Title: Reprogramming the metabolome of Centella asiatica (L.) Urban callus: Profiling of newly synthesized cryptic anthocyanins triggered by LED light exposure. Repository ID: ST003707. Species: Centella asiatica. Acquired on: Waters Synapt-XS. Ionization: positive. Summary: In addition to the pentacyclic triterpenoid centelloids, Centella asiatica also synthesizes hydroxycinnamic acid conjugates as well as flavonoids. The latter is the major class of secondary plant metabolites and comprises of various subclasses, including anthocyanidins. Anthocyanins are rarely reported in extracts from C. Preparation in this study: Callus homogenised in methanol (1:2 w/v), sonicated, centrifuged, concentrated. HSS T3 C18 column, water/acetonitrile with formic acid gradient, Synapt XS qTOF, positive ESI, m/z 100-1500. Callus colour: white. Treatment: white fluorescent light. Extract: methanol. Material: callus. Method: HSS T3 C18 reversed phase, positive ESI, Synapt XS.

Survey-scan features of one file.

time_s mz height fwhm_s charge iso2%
2 279.119 2.9e3 20 - -
40 151.050 4.8e4 5 1 15
40 110.019 1.5e4 5 1 15
40 225.009 2.3e3 4 - -
41 267.039 9.8e3 4 1 7
41 266.042 9.7e3 4 - -
41 423.994 8.6e2 3 - -
41 219.003 7.1e2 4 - -
41 425.987 6.9e2 2 - -
41 265.040 3.0e4 2 - -
41 242.022 1.8e4 4 - -
41 224.008 7.9e3 4 - -
41 244.020 5.5e3 4 1 8
41 243.024 5.2e3 4 - -
41 226.006 2.3e3 4 1 7
42 192.080 1.6e3 5 - -
42 169.062 8.0e2 5 - -
42 353.983 7.5e2 2 1 -
42 168.031 1.0e3 3 - -
42 234.983 1.4e3 3 - -
42 387.970 8.6e2 3 1 30
43 258.001 1.5e4 3 1 13
43 239.987 1.4e4 3 1 14
43 281.020 1.2e4 3 1 17
43 185.041 4.1e3 3 1 -
43 232.949 1.0e3 3 - -
43 214.935 8.7e2 2 - -
43 167.027 1.9e4 3 - -
43 255.966 7.5e3 2 1 3
43 273.980 4.4e3 3 - -
43 369.957 1.4e3 3 1 25
43 250.962 9.2e2 2 - -
43 154.018 8.2e2 3 - -
43 125.998 7.2e3 5 - -
43 296.998 3.9e3 2 - -
43 208.059 2.4e3 3 1 -
43 216.970 1.7e3 3 1 -
43 270.941 1.0e3 2 - -
43 371.990 9.1e2 5 - -
43 385.937 8.0e2 2 - -
43 297.997 7.0e2 3 1 -
43 499.928 6.8e2 2 - -
43 295.995 2.9e3 2 - -
43 272.977 1.4e3 2 - -
43 270.944 1.2e3 2 - -
43 288.958 9.5e2 2 - -
44 182.006 3.5e3 2 1 -
44 311.976 1.1e3 2 - -
44 140.974 1.0e3 2 - -
44 254.963 8.5e2 2 - -
44 142.110 2.8e3 2 1 -
44 147.127 1.2e3 2 - -
44 156.091 2.4e3 1 - -
45 320.896 1.0e3 1 - -
46 164.089 3.0e3 5 1 8
46 242.948 9.7e2 3 - -
46 326.914 7.0e2 3 - -
46 212.861 1.9e3 1 - -
46 196.885 8.3e2 1 - -
47 494.856 1.3e3 3 - -
47 594.802 9.0e2 3 - -
47 274.899 8.8e3 3 - -
47 290.874 8.1e3 3 1 28
47 258.923 3.7e3 3 - -
47 206.905 3.6e3 3 - -
47 358.867 2.4e3 3 - -
47 442.836 2.3e3 3 - -
47 190.930 2.2e3 3 - -
47 276.898 1.9e3 3 - -
47 510.831 1.9e3 3 - -
47 526.806 1.8e3 3 1 35
47 342.892 1.8e3 3 - -
47 426.861 1.8e3 3 - -
47 232.010 1.1e3 3 - -
47 410.886 1.0e3 3 - -
47 122.935 1.0e3 3 - -
47 374.843 8.8e2 3 - -
47 458.814 8.8e2 3 - -
47 444.835 7.2e2 3 - -
47 208.903 7.1e2 3 - -
47 512.830 6.9e2 3 - -
47 360.868 7.0e2 3 - -
47 542.783 6.8e2 3 - -
48 319.048 1.4e3 2 - -
48 387.041 7.4e2 2 - -
48 251.054 1.1e4 1 1 12
48 235.078 4.7e3 2 - -
48 335.023 1.7e3 1 - -
48 403.018 1.4e3 1 - -
48 418.991 9.5e2 1 - -
48 486.985 7.3e2 2 - -
48 213.095 1.8e4 2 1 6
48 189.178 6.9e3 2 - -
48 212.872 2.9e3 1 - -
48 197.120 2.5e3 2 1 -
48 196.896 1.2e3 1 - -
48 338.217 1.4e3 2 1 -
49 175.135 7.0e4 2 1 1
49 174.912 1.2e3 3 - -
49 349.263 1.1e3 2 - -
49 158.107 7.8e2 2 - -
49 349.038 7.7e2 1 - -
49 189.152 5.2e3 2 1 -
49 243.207 8.8e3 1 1 31
49 104.117 1.3e3 1 - -
50 185.050 8.8e3 2 1 7
50 207.034 1.7e3 2 1 8
50 223.009 1.4e3 2 - -
50 130.061 1.0e3 2 - -
50 271.094 8.8e2 2 - -
50 147.090 2.3e4 2 1 1
50 169.074 1.9e3 2 - -
51 148.074 8.9e3 1 1 -
51 176.120 7.0e3 1 1 -
51 159.091 4.5e3 1 - -
51 214.078 4.5e3 2 1 8
51 198.107 8.8e2 2 - -
51 214.079 3.4e3 2 1 10
51 258.134 1.6e3 2 - -
52 266.149 9.4e2 2 - -
52 263.110 7.3e2 3 - -
52 249.061 2.5e3 2 - -
52 233.084 8.4e2 2 - -
52 331.183 7.5e2 2 - -
53 219.047 2.6e4 2 1 7
53 203.071 1.3e4 2 1 -
53 203.170 7.0e3 1 1 -
53 289.118 1.6e3 2 - -
53 342.171 1.4e3 2 1 -
53 271.103 1.2e3 2 - -
53 325.143 7.2e3 1 1 2
54 191.121 2.5e5 2 1 1
54 229.081 8.7e3 2 1 8
54 455.158 3.0e3 2 1 11
54 213.104 1.8e3 2 1 -
54 439.182 7.7e2 2 1 -
54 174.093 5.2e3 2 1 -
54 209.123 2.5e3 2 1 -
54 173.108 1.4e3 2 - -
54 695.337 1.3e3 1 - -
54 235.114 1.1e3 3 - -
54 286.119 2.4e4 1 1 2
54 543.183 7.4e3 2 1 10
54 162.091 1.4e3 2 - -
54 260.078 2.9e3 1 1 -
54 244.103 8.5e2 1 - -
55 307.072 3.0e3 1 1 12
55 291.094 1.4e3 1 - -
55 638.309 9.6e2 1 - -
55 293.091 2.0e3 1 - -
55 476.241 4.9e3 1 1 6
55 217.103 1.9e3 2 - -
56 458.229 9.1e3 1 1 -
56 490.222 2.2e3 2 - -
56 707.284 1.2e3 3 - -
56 446.229 1.1e3 3 - -
56 272.111 7.1e2 2 - -
56 365.140 2.4e4 3 1 2
56 363.102 9.3e3 1 1 -
56 238.114 7.5e3 2 1 -
56 525.171 3.9e3 1 - -
56 347.125 1.5e3 1 - -
56 220.103 1.1e3 2 - -
56 687.237 9.3e2 2 1 -
56 381.115 1.0e5 3 1 6
56 342.172 3.8e3 2 - -
56 509.193 9.1e2 2 1 -
57 204.106 1.2e4 2 1 -
57 325.143 6.3e3 2 1 3
57 222.118 3.3e3 1 1 -
57 186.093 2.8e3 1 1 -
57 522.251 2.0e3 3 1 -
57 504.238 1.5e3 2 1 5
57 343.162 8.2e2 1 1 -
57 360.183 2.6e4 2 1 2
57 289.118 1.8e3 2 1 -
57 224.134 1.1e3 2 - -
57 404.215 4.4e3 3 1 4
57 432.211 1.9e3 3 - -
57 705.252 1.2e3 2 1 -
57 293.125 7.1e2 3 1 -
57 384.120 7.7e2 3 - -
57 258.169 2.7e3 2 - -
57 527.206 2.2e3 4 1 -
58 219.118 4.0e3 1 - -
58 545.183 8.0e2 6 - -
58 174.104 5.5e3 2 - -
58 305.054 3.2e3 2 - -
58 348.102 3.1e3 1 1 -
58 277.128 3.0e3 2 1 -
58 229.140 2.0e3 1 - -
58 291.156 2.0e3 3 1 -
58 478.204 1.9e3 2 - -
58 349.168 1.6e3 2 1 -
58 203.122 1.5e3 1 - -
58 205.137 1.5e3 2 1 -
58 664.177 8.9e2 1 - -
58 330.122 8.9e2 1 - -
58 454.191 8.2e2 2 - -
58 301.142 8.2e2 1 - -
58 263.111 7.4e2 2 - -
58 308.119 1.0e4 2 1 -
58 233.135 7.5e3 2 1 -
58 384.186 4.8e3 1 1 -
58 146.107 3.1e3 2 1 7
58 622.314 3.0e3 1 1 9
58 219.153 8.8e2 1 - -
59 460.246 4.1e4 1 1 3
59 235.141 7.6e3 2 1 -
59 158.105 1.9e3 2 1 -
59 194.136 1.1e3 1 - -
59 192.108 1.1e3 1 - -
59 229.174 8.3e2 2 - -
59 215.159 8.2e2 2 - -
59 322.143 6.9e2 1 - -
59 197.068 7.2e2 2 - -
59 310.141 1.5e3 1 - -
59 172.077 6.1e3 2 1 -
59 190.088 1.3e3 2 - -
60 210.081 7.3e3 3 1 -
60 361.187 1.3e3 10 1 -
60 193.052 9.7e2 3 - -
60 381.114 7.8e4 5 - -
60 231.012 5.0e4 3 1 7
60 215.036 1.9e4 3 1 2
60 191.120 8.4e3 6 1 -
61 407.073 1.5e3 3 1 -
61 308.049 8.9e2 3 - -
61 557.171 1.1e3 6 - -
61 175.133 6.1e3 13 - -
61 147.091 1.6e3 5 - -
62 182.098 1.8e3 4 1 -
66 362.129 7.4e2 3 1 -
69 305.055 7.4e2 4 - -
74 383.113 7.6e2 7 - -
77 460.246 4.0e3 5 1 -
81 224.149 1.3e3 2 - -
81 348.102 3.8e3 2 1 -
82 284.125 1.4e3 2 - -
83 233.135 2.2e4 2 1 -
83 175.125 1.6e4 2 - -
83 172.078 8.5e3 2 1 -
83 158.095 3.7e3 2 1 -
83 349.167 1.9e3 2 1 -
83 190.089 1.7e3 2 - -
83 288.134 1.5e3 2 - -
83 454.192 1.1e3 2 - -
83 436.179 1.0e3 1 - -
83 154.064 7.1e2 1 - -
83 664.178 7.0e2 2 1 -
83 332.592 7.0e2 2 2 -
83 308.120 2.9e4 2 1 5
83 192.106 1.4e3 2 - -
83 366.131 8.8e2 2 - -
83 275.161 8.3e2 2 - -
83 197.067 8.0e2 2 - -
83 148.057 1.1e4 2 1 4
83 210.081 7.7e3 2 1 2
83 215.037 4.2e3 3 1 -
83 150.072 2.7e3 2 - -
83 193.052 1.4e3 2 - -
83 438.014 1.0e3 2 - -
83 231.012 5.4e3 2 - -
83 407.071 8.0e2 3 - -
84 244.150 7.2e2 2 - -
84 381.115 2.3e3 4 - -
84 365.139 1.5e3 4 - -
85 332.165 1.7e4 2 1 2
85 314.154 8.5e2 2 - -
86 158.108 5.7e3 2 1 -
86 307.112 1.6e3 2 2 -
87 233.135 9.7e3 2 1 -
88 229.176 7.3e2 6 1 -
92 524.247 4.2e3 5 1 6
92 165.070 3.0e3 5 1 -
92 182.099 2.7e4 5 1 -
94 235.141 4.6e4 4 1 1
95 162.074 9.9e3 3 1 5
96 245.136 7.0e2 3 1 -
99 188.074 9.3e2 2 - -
100 229.176 1.2e3 14 1 -
101 365.140 6.8e2 16 - -
102 237.156 9.2e2 3 - -
106 226.150 1.8e3 3 - -
107 231.106 2.7e3 3 1 -
107 259.116 1.1e3 3 - -
107 201.106 7.8e2 3 - -
109 319.179 7.3e2 3 1 -
109 474.263 2.7e3 4 1 5
110 237.109 1.4e3 4 - -
112 226.176 3.7e3 4 1 -
114 362.120 1.1e3 3 - -
114 246.169 7.4e2 2 - -
116 241.178 2.1e3 11 - -
116 328.156 7.5e2 5 - -
118 474.263 2.1e3 4 - -
118 263.095 1.1e3 5 - -
121 268.129 7.6e3 3 1 2
121 284.126 7.7e2 5 - -
124 237.110 8.1e2 4 - -
125 212.123 1.1e3 5 - -
125 209.148 2.1e3 4 - -
126 226.176 1.6e4 5 1 -
128 185.110 7.9e2 5 - -
131 334.192 8.0e2 5 - -
131 160.123 1.9e3 4 1 -
132 221.113 7.3e2 4 - -
136 185.110 1.0e3 4 - -
137 184.078 9.6e2 3 - -
137 212.123 1.8e3 5 - -
138 254.185 2.8e4 5 1 -
138 371.275 1.2e3 3 1 -
138 195.095 1.1e3 4 - -
144 199.126 7.6e2 4 1 -
146 176.108 1.2e3 6 - -
150 258.168 1.2e3 4 1 -
151 155.096 3.8e3 3 1 -
153 228.192 7.9e2 4 - -
153 375.147 6.8e2 4 - -
154 374.143 3.8e3 4 - -
154 344.129 3.2e3 4 1 -
161 270.180 3.6e3 4 1 -
162 275.136 4.6e3 4 1 -
163 253.151 2.2e3 4 1 -
166 374.143 1.1e3 3 - -
167 254.185 9.8e4 2 1 1
167 371.274 3.1e3 2 1 -
168 195.131 3.1e3 3 1 -
170 312.157 1.5e3 2 1 -
170 317.112 7.0e2 2 1 -
170 251.174 6.8e2 3 1 -
181 312.157 7.3e2 8 - -
183 251.174 7.4e2 8 1 -
188 347.177 1.4e3 8 - -
193 418.174 2.0e3 7 1 -
202 245.118 1.1e3 4 - -
205 149.074 9.5e2 5 - -
205 166.102 1.6e5 6 1 1
205 120.091 3.3e3 5 1 -
217 199.126 1.2e3 6 1 -
225 342.172 1.1e3 8 1 -
230 322.158 1.8e3 3 1 -
238 347.129 1.1e3 10 - -
245 169.113 5.3e3 4 1 -
246 308.162 7.7e2 5 - -
260 245.117 1.9e3 5 1 -
263 611.236 4.0e3 10 1 -
263 606.279 1.3e3 7 1 -
267 215.123 1.2e3 5 1 -
271 361.194 7.8e2 4 1 -
271 209.112 7.4e2 5 - -
273 608.222 8.7e2 2 1 -
274 357.246 3.2e3 4 - -
276 356.186 9.9e2 12 1 -
276 544.227 1.0e3 10 1 9
276 936.281 7.5e2 6 - -
277 907.336 8.3e2 7 - -
277 454.243 1.2e3 5 1 -
278 543.222 4.2e3 11 - -
278 277.118 3.8e3 11 1 -
278 498.164 2.2e3 7 1 -
278 521.246 5.9e3 7 1 6
278 525.194 1.7e3 7 1 -
278 213.060 1.5e3 9 - -
278 340.191 6.9e2 9 - -
279 453.241 4.6e3 7 - -
279 443.124 1.6e3 8 1 5
279 589.253 9.3e2 5 1 -
279 936.296 8.0e2 6 1 16
279 227.124 1.9e4 11 1 -
280 479.149 1.3e4 8 1 4
280 497.161 1.1e4 7 - -
280 461.137 4.2e3 7 1 5
280 232.075 1.3e3 11 - -
280 290.114 1.3e3 11 1 -
280 339.102 1.1e3 8 - -
280 608.230 1.1e3 12 2 -
280 907.337 9.5e2 3 - -
280 927.296 8.8e2 10 1 -
280 357.114 2.1e3 8 - -
280 317.115 1.7e4 14 1 -
280 231.073 1.3e4 11 - -
280 249.084 5.5e3 12 - -
281 312.158 3.8e4 13 1 2
281 333.089 2.0e3 14 1 15
281 356.182 1.4e3 4 - -
281 162.074 9.8e2 8 - -
281 611.231 9.5e2 2 - -
282 220.138 8.9e3 5 - -
283 386.181 1.3e3 3 1 -
283 221.142 9.8e2 5 - -
290 206.064 1.7e3 5 - -
290 242.209 7.1e2 3 - -
292 201.142 9.1e2 3 - -
301 357.246 1.6e3 3 - -
301 247.152 1.2e3 5 - -
312 228.156 1.4e3 3 1 -
314 385.255 1.6e3 3 - -
316 205.117 4.1e4 3 - -
316 189.092 3.0e3 3 1 -
